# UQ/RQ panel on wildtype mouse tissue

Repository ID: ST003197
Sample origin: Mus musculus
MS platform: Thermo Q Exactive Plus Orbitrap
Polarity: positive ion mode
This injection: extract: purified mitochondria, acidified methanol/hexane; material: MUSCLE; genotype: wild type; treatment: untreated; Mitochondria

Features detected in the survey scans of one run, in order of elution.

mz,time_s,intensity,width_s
818.457,245,4.9e4,7
789.495,245,3.2e4,6
703.542,245,3.0e4,12
797.634,245,2.3e4,3
864.524,245,1.2e4,7
677.517,246,4.2e4,3
642.370,246,3.0e4,6
908.544,246,2.3e4,9
820.488,246,1.7e4,12
834.431,246,1.5e4,6
833.624,246,1.4e4,4
695.445,247,1.4e4,6
609.483,247,1.2e4,6
721.475,247,4.8e4,3
689.527,247,4.2e4,12
611.627,247,3.6e4,15
614.368,247,3.3e4,3
784.576,247,3.2e4,9
699.408,247,2.9e4,10
804.612,247,2.6e4,9
795.441,247,2.5e4,5
852.429,247,1.5e4,10
818.612,248,3.3e4,9
603.532,248,3.1e4,7
730.430,248,2.9e4,4
696.523,248,2.8e4,10
638.658,248,2.2e4,10
632.637,248,1.8e4,10
872.625,248,1.6e4,4
803.607,248,1.5e4,6
855.597,248,1.3e4,4
694.531,248,3.0e4,8
791.557,248,2.0e4,3
643.375,248,2.0e4,4
666.552,248,1.7e4,6
685.204,248,1.5e4,13
713.066,248,1.4e4,5
634.981,248,1.4e4,9
922.713,248,1.3e4,12
740.549,249,3.4e4,7
701.407,249,3.2e4,7
846.634,249,2.9e4,11
705.513,249,2.0e4,3
669.520,249,1.3e4,5
774.597,250,4.8e4,13
698.529,250,4.4e4,12
832.641,250,4.3e4,20
687.550,250,4.2e4,13
693.451,250,3.9e4,8
615.479,250,3.5e4,11
608.482,250,3.5e4,6
617.473,250,3.4e4,9
713.442,250,2.9e4,5
876.670,250,2.8e4,12
789.608,250,2.7e4,4
920.707,250,2.6e4,3
613.506,250,2.5e4,11
622.446,250,2.3e4,10
655.372,250,2.3e4,7
854.585,250,2.1e4,11
647.465,250,2.1e4,6
611.353,250,2.1e4,9
655.480,250,2.0e4,6
731.423,250,1.8e4,19
711.591,250,1.7e4,9
865.654,250,1.5e4,3
892.668,250,1.4e4,4
695.018,250,1.3e4,6
723.049,250,5.0e4,12
625.395,250,4.9e4,10
629.512,250,4.7e4,17
781.085,250,4.7e4,8
810.107,250,4.5e4,14
714.547,250,3.8e4,4
626.492,250,3.8e4,6
772.603,250,3.5e4,8
977.182,250,3.4e4,2
652.508,250,3.3e4,9
715.541,250,3.3e4,11
812.648,250,3.2e4,7
936.561,250,3.1e4,6
836.611,250,2.7e4,6
605.402,250,2.6e4,13
669.316,250,2.2e4,6
768.607,250,2.1e4,6
611.505,250,1.6e4,9
767.058,250,1.3e4,7
757.459,250,1.2e4,6
665.006,251,4.9e4,14
954.665,251,4.5e4,2
839.127,251,3.1e4,10
932.659,251,4.6e4,4
730.423,251,3.2e4,4
646.472,251,2.4e4,10
766.070,251,1.9e4,13
649.986,251,1.7e4,6
742.571,252,5.4e4,12
911.143,252,5.0e4,3
606.972,252,4.4e4,12
749.564,252,4.1e4,4
649.500,252,3.7e4,5
704.527,252,3.5e4,12
655.496,252,2.6e4,6
755.567,252,2.2e4,5
890.635,252,2.1e4,7
897.172,252,1.7e4,3
694.028,253,5.3e4,12
636.499,253,3.6e4,5
641.472,253,1.9e4,10
861.642,253,1.6e4,8
664.003,253,1.4e4,8
718.559,253,5.2e4,4
925.668,253,3.4e4,7
868.143,253,3.0e4,7
729.553,253,2.9e4,10
631.471,253,2.5e4,9
940.528,253,2.0e4,6
667.564,253,1.9e4,6
722.043,253,1.9e4,9
993.673,253,1.6e4,3
875.641,253,1.6e4,12
849.639,253,1.5e4,7
713.053,253,1.3e4,11
838.637,254,4.9e4,12
760.581,254,4.8e4,8
615.587,254,4.5e4,6
617.473,254,4.4e4,3
852.118,254,3.8e4,8
956.735,254,3.6e4,9
816.639,254,3.3e4,12
726.571,254,3.1e4,5
604.970,254,2.9e4,12
814.640,254,2.8e4,6
775.598,254,2.6e4,8
927.678,254,2.4e4,5
712.577,254,2.4e4,9
837.612,254,2.3e4,9
795.085,254,2.0e4,6
679.008,254,2.0e4,10
952.710,254,1.8e4,10
892.678,254,1.5e4,3
609.495,254,1.5e4,3
882.283,254,1.4e4,10
756.062,254,1.4e4,9
780.082,254,1.3e4,14
800.579,255,5.3e4,5
840.664,255,4.9e4,7
754.637,255,4.7e4,6
766.536,255,4.6e4,6
701.548,255,4.5e4,18
705.499,255,4.1e4,10
830.623,255,3.9e4,10
879.283,255,3.8e4,10
776.587,255,3.7e4,20
785.595,255,3.5e4,17
639.360,255,3.5e4,6
622.528,255,3.5e4,4
829.611,255,3.4e4,8
790.595,255,3.4e4,9
820.617,255,3.3e4,10
836.595,255,3.2e4,8
881.297,255,3.2e4,8
638.551,255,3.2e4,5
904.696,255,3.2e4,11
683.517,255,3.0e4,4
781.614,255,3.0e4,4
895.731,255,3.0e4,4
989.687,255,2.8e4,6
908.673,255,2.8e4,7
860.669,255,2.8e4,6
699.535,255,2.8e4,4
779.591,255,2.7e4,4
968.689,255,2.7e4,9
902.679,255,2.5e4,3
924.643,255,2.5e4,7
791.569,255,2.4e4,5
920.709,255,2.3e4,4
859.649,255,2.2e4,4
878.654,255,2.2e4,8
861.504,255,2.1e4,5
930.689,255,1.9e4,14
926.178,255,1.8e4,6
974.702,255,1.6e4,4
883.279,255,1.4e4,6
890.652,255,1.4e4,4
984.733,255,1.4e4,6
742.061,255,1.3e4,11
620.964,255,1.3e4,9
643.526,255,5.3e4,13
730.406,255,4.8e4,6
774.435,255,4.0e4,9
827.667,255,3.7e4,7
909.692,255,3.6e4,4
724.599,255,3.0e4,4
879.612,255,2.5e4,7
801.076,255,2.4e4,3
668.537,255,2.3e4,9
713.446,255,2.3e4,4
903.641,255,1.9e4,10
693.021,255,1.9e4,17
882.139,255,1.3e4,6
785.079,255,1.2e4,6
884.680,256,3.6e4,9
701.399,256,3.5e4,14
714.562,256,3.2e4,4
655.377,256,2.9e4,3
610.517,256,2.9e4,6
680.582,256,2.9e4,5
757.592,256,2.8e4,12
721.573,256,2.5e4,9
743.430,256,2.5e4,10
796.543,256,2.4e4,3
697.525,256,2.2e4,4
863.631,256,2.0e4,12
911.705,256,2.0e4,7
862.637,256,1.8e4,14
901.656,256,1.7e4,4
621.439,256,5.2e4,9
880.642,256,5.2e4,9
640.559,256,4.9e4,5
840.650,256,4.2e4,3
990.681,256,3.8e4,2
884.693,256,3.3e4,18
741.561,256,3.0e4,5
882.684,256,2.7e4,2
842.656,256,2.5e4,6
967.601,256,2.3e4,3
795.092,256,2.2e4,4
886.684,256,1.9e4,9
727.561,256,1.9e4,11
739.632,256,1.7e4,4
954.711,256,1.5e4,6
625.556,256,1.5e4,7
769.595,256,1.4e4,6
851.625,257,5.5e4,12
652.551,257,4.0e4,10
746.573,257,4.0e4,9
784.590,257,3.7e4,9
744.452,257,3.3e4,4
733.542,257,3.2e4,2
703.556,257,3.2e4,6
650.550,257,3.1e4,4
643.362,257,2.7e4,15
825.672,257,2.6e4,9
906.693,257,2.0e4,2
689.527,258,4.9e4,4
817.451,258,4.9e4,9
824.655,258,4.9e4,10
645.512,258,4.5e4,12
715.565,258,3.2e4,6
636.555,258,3.0e4,4
879.603,258,1.9e4,4
698.023,258,1.7e4,14
821.630,258,1.6e4,6
796.651,258,4.1e4,9
609.564,258,3.1e4,4
729.563,258,3.0e4,5
781.633,258,2.7e4,4
696.592,258,2.7e4,4
791.548,258,2.6e4,6
751.531,258,2.5e4,4
646.506,258,2.0e4,4
723.040,258,1.5e4,2
753.494,259,3.6e4,9
624.556,259,3.5e4,9
666.563,259,3.3e4,12
738.627,259,3.3e4,6
895.721,259,3.3e4,5
881.136,259,3.0e4,9
908.694,259,2.9e4,6
813.630,259,2.8e4,10
877.603,259,2.4e4,6
941.708,259,2.2e4,4
938.726,259,2.2e4,3
870.705,259,2.0e4,9
980.738,259,2.0e4,8
910.171,259,2.0e4,7
695.579,259,1.9e4,10
958.730,259,1.7e4,6
623.542,259,1.6e4,5
615.480,259,4.5e4,5
611.350,259,4.3e4,7
630.497,259,4.2e4,9
704.517,259,4.0e4,2
653.323,259,3.4e4,3
858.665,259,2.9e4,12
939.717,259,2.8e4,10
918.694,259,2.6e4,6
605.524,259,2.3e4,6
857.677,259,2.3e4,4
992.705,259,2.1e4,6
622.427,259,2.0e4,4
638.574,260,5.0e4,8
692.034,260,5.0e4,10
854.690,260,2.1e4,8
887.658,260,1.9e4,7
635.448,261,3.9e4,4
650.561,261,3.7e4,4
642.212,261,2.8e4,2
755.572,261,2.7e4,4
940.741,261,2.5e4,8
677.441,261,2.1e4,3
751.061,261,2.1e4,15
649.533,261,1.6e4,6
965.713,261,1.4e4,4
719.420,261,4.4e4,4
622.548,261,3.9e4,9
631.471,261,3.8e4,6
745.585,261,3.5e4,6
799.625,261,3.1e4,7
804.618,261,3.1e4,3
669.418,261,3.1e4,6
816.631,261,2.9e4,4
632.639,261,2.5e4,2
937.730,261,2.1e4,8
855.686,261,1.8e4,8
722.034,261,1.7e4,6
971.738,261,1.5e4,5
981.720,261,1.5e4,8
942.712,261,1.4e4,9
750.074,262,5.3e4,8
730.558,262,5.2e4,10
760.568,262,4.8e4,4
761.570,262,4.3e4,4
814.651,262,3.1e4,6
876.613,262,3.1e4,2
892.691,262,2.7e4,9
890.638,262,2.3e4,7
783.647,262,2.3e4,4
854.585,262,1.5e4,8
907.661,262,1.5e4,3
614.379,262,1.4e4,2
809.103,262,1.3e4,6
810.102,262,1.2e4,5
636.451,263,3.3e4,6
622.395,263,3.3e4,3
671.553,263,2.9e4,7
845.631,263,2.0e4,4
916.667,263,1.9e4,14
975.721,263,1.9e4,3
612.169,263,1.9e4,2
797.531,263,1.3e4,6
765.076,263,1.3e4,4
865.673,263,5.5e4,7
638.496,263,5.3e4,3
613.613,263,4.8e4,18
775.590,263,4.3e4,4
852.692,263,4.1e4,7
670.529,263,4.0e4,4
774.447,263,3.3e4,6
630.620,263,3.2e4,12
660.506,263,3.1e4,5
675.518,263,3.0e4,5
846.613,263,3.0e4,6
866.691,263,2.7e4,9
866.155,263,2.6e4,7
920.740,263,2.2e4,4
933.689,263,2.0e4,9
767.642,263,1.8e4,6
763.573,263,1.8e4,4
739.622,263,1.3e4,6
635.458,264,3.6e4,4
837.131,264,3.1e4,7
664.574,264,3.1e4,6
812.663,264,2.4e4,5
842.679,264,2.3e4,10
637.368,264,1.4e4,4
742.592,264,5.1e4,4
656.537,264,3.2e4,6
917.707,264,3.1e4,7
819.584,264,2.5e4,7
931.690,264,2.5e4,7
944.712,264,1.9e4,17
723.625,264,1.8e4,5
881.600,264,1.7e4,4
743.070,264,1.4e4,7
631.312,264,1.2e4,5
922.705,265,5.3e4,4
894.175,265,5.0e4,6
643.538,265,4.8e4,4
826.685,265,4.6e4,12
652.563,265,4.5e4,9
815.627,265,4.1e4,4
636.564,265,4.0e4,4
632.398,265,3.5e4,3
676.525,265,3.5e4,3
601.470,265,3.3e4,3
817.607,265,3.1e4,14
811.671,265,3.1e4,6
641.474,265,3.0e4,4
849.671,265,2.6e4,5
699.043,265,2.2e4,8
910.722,265,2.2e4,5
712.052,265,1.2e4,7
683.547,266,3.2e4,4
964.726,266,2.3e4,9
619.422,266,2.2e4,6
637.467,266,2.1e4,3
840.584,266,1.8e4,6
973.734,266,1.7e4,10
